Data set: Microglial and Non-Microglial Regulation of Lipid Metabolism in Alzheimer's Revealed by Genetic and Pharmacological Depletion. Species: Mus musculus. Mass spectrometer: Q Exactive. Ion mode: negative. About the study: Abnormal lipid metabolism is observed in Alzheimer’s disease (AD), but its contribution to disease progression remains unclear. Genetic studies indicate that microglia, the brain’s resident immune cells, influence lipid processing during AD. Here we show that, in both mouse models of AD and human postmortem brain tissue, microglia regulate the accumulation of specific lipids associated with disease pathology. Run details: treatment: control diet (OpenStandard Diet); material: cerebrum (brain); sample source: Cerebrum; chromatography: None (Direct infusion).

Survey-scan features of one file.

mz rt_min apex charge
879.497 1.27 4.7e4 -
780.515 1.27 4.1e4 -
737.994 1.27 4.0e4 -
649.277 1.27 4.0e4 -
910.934 1.27 3.7e4 -
802.557 1.27 3.5e4 -
744.551 1.27 3.3e4 -
833.549 1.27 3.1e4 -
728.557 1.27 3.0e4 -
688.946 1.27 2.9e4 -
786.390 1.27 2.3e4 -
669.456 1.28 7.2e4 -
804.573 1.28 6.0e4 -
567.433 1.28 5.4e4 -
775.436 1.28 3.8e4 -
996.971 1.28 3.1e4 -
749.992 1.28 3.1e4 -
820.930 1.31 2.9e4 -
781.952 1.31 2.2e4 -
593.234 1.31 2.0e4 -
770.525 1.31 1.7e4 -
825.433 1.31 1.7e4 -
917.420 1.31 1.7e4 -
753.954 1.31 1.2e4 -
796.444 1.31 1.2e4 -
703.904 1.32 1.9e4 -
618.948 1.32 1.9e4 -
577.954 1.32 1.9e4 -
638.293 1.32 1.5e4 -
562.917 1.32 1.4e4 -
575.442 1.38 1.1e4 -
792.542 1.38 9.9e3 -
720.937 1.38 9.5e3 -
570.915 1.40 1.4e4 -
770.950 1.40 1.3e4 -
825.451 1.40 1.2e4 -
761.898 1.43 7.2e4 -
674.948 1.43 5.8e4 -
659.439 1.43 4.7e4 -
737.994 1.43 4.4e4 1
559.455 1.43 4.2e4 -
610.280 1.43 3.7e4 -
920.921 1.43 3.7e4 -
954.923 1.43 3.4e4 -
812.533 1.43 3.2e4 -
588.301 1.43 2.6e4 -
551.187 1.43 2.6e4 -
721.499 1.43 2.6e4 -
949.914 1.43 2.2e4 -
738.957 1.43 2.1e4 -
588.953 1.43 2.1e4 -
722.511 1.43 2.0e4 -
769.389 1.43 1.9e4 -
603.249 1.44 2.7e4 -
862.651 1.44 8.9e3 -
728.375 1.46 3.1e4 -
593.234 1.46 2.5e4 -
716.520 1.46 2.1e4 -
758.531 1.46 1.9e4 -
994.880 1.46 5.3e4 -
603.321 1.46 5.0e4 -
692.445 1.46 3.9e4 -
972.915 1.46 3.5e4 -
763.508 1.46 3.2e4 -
566.951 1.48 2.6e4 -
829.398 1.48 2.1e4 -
703.904 1.48 2.1e4 -
888.933 1.48 2.0e4 -
700.525 1.48 1.8e4 -
669.456 1.49 6.4e4 -
906.631 1.49 6.1e4 -
674.947 1.49 5.6e4 -
727.443 1.49 5.3e4 -
719.397 1.49 4.9e4 -
748.519 1.49 4.8e4 1
833.514 1.49 4.5e4 -
581.965 1.49 3.6e4 -
659.449 1.49 2.9e4 -
727.507 1.49 2.6e4 -
790.550 1.50 7.0e4 -
578.912 1.50 6.5e4 -
710.944 1.50 6.2e4 -
891.640 1.50 5.4e4 -
738.500 1.50 5.0e4 -
887.475 1.50 4.9e4 -
808.511 1.50 4.6e4 -
978.885 1.50 4.2e4 -
736.483 1.50 4.2e4 -
905.618 1.50 4.2e4 -
706.937 1.50 4.1e4 -
723.494 1.50 4.1e4 -
860.589 1.50 3.9e4 -
893.929 1.50 3.7e4 -
810.939 1.50 3.6e4 -
862.393 1.50 3.5e4 -
777.440 1.50 3.5e4 -
834.619 1.50 3.2e4 -
784.547 1.50 3.1e4 -
673.392 1.50 3.1e4 -
602.452 1.50 3.0e4 -
649.277 1.50 3.0e4 -
886.889 1.50 3.0e4 -
827.454 1.50 2.8e4 -
652.448 1.50 2.6e4 -
813.545 1.50 2.6e4 -
864.565 1.50 2.5e4 -
634.335 1.50 2.5e4 -
749.407 1.50 2.4e4 -
638.293 1.50 2.3e4 -
727.544 1.50 2.3e4 -
768.437 1.52 7.1e4 -
824.542 1.52 6.8e4 1
658.948 1.52 6.8e4 -
851.429 1.52 6.7e4 -
960.932 1.52 6.7e4 -
711.901 1.52 6.0e4 -
745.482 1.52 5.9e4 -
818.433 1.52 5.7e4 -
761.514 1.52 5.4e4 -
925.421 1.52 5.4e4 -
834.429 1.52 5.1e4 2
592.404 1.52 5.1e4 -
656.940 1.52 5.1e4 -
910.550 1.52 5.0e4 -
695.906 1.52 4.9e4 -
870.943 1.52 4.9e4 -
884.425 1.52 4.9e4 -
806.544 1.52 4.8e4 -
792.430 1.52 4.6e4 -
934.421 1.52 4.6e4 -
807.498 1.52 4.4e4 -
840.563 1.52 4.4e4 -
749.491 1.52 4.3e4 2
629.372 1.52 4.3e4 -
664.346 1.52 4.2e4 -
817.576 1.52 4.2e4 -
875.427 1.52 4.0e4 -
681.441 1.52 3.9e4 -
977.880 1.52 3.8e4 -
904.946 1.52 3.5e4 -
795.900 1.52 3.5e4 -
741.378 1.52 3.5e4 -
720.516 1.52 3.4e4 3
993.923 1.52 3.2e4 -
794.894 1.52 3.2e4 -
691.525 1.52 3.1e4 -
949.914 1.52 3.0e4 -
740.382 1.52 3.0e4 -
812.396 1.52 2.9e4 -
805.577 1.52 2.9e4 -
962.970 1.52 2.7e4 -
798.534 1.52 2.5e4 -
729.404 1.52 2.5e4 -
592.450 1.52 2.4e4 -
632.327 1.52 2.3e4 -
807.931 1.53 6.5e4 -
901.425 1.53 6.4e4 -
860.937 1.53 6.1e4 -
695.475 1.53 5.8e4 -
711.434 1.53 5.7e4 -
878.892 1.53 5.6e4 -
760.942 1.53 5.5e4 -
825.433 1.53 5.4e4 -
623.295 1.53 5.4e4 -
816.925 1.53 5.2e4 -
868.430 1.53 5.2e4 -
550.947 1.53 5.1e4 -
600.254 1.53 5.1e4 -
844.890 1.53 4.8e4 1
734.434 1.53 4.4e4 -
642.447 1.53 4.1e4 -
986.934 1.53 3.8e4 -
581.273 1.53 3.6e4 -
688.947 1.53 3.5e4 -
866.501 1.53 3.5e4 -
633.939 1.53 3.3e4 -
750.497 1.53 3.2e4 2
788.940 1.53 3.1e4 -
968.423 1.53 3.1e4 -
689.386 1.53 3.0e4 -
977.784 1.53 3.0e4 -
822.926 1.53 3.0e4 -
786.390 1.53 2.9e4 -
786.562 1.53 2.6e4 -
586.358 1.53 2.5e4 -
685.444 1.54 5.6e4 -
804.515 1.54 4.2e4 -
609.452 1.54 3.9e4 -
699.493 1.54 3.8e4 -
720.401 1.54 3.4e4 -
601.445 1.54 3.4e4 -
797.530 1.54 3.2e4 -
744.552 1.54 3.1e4 -
760.484 1.54 2.3e4 -
957.786 1.55 7.2e4 1
862.604 1.55 7.2e4 1
739.379 1.55 7.2e4 -
693.943 1.55 7.2e4 -
916.918 1.55 7.0e4 -
884.928 1.55 6.9e4 -
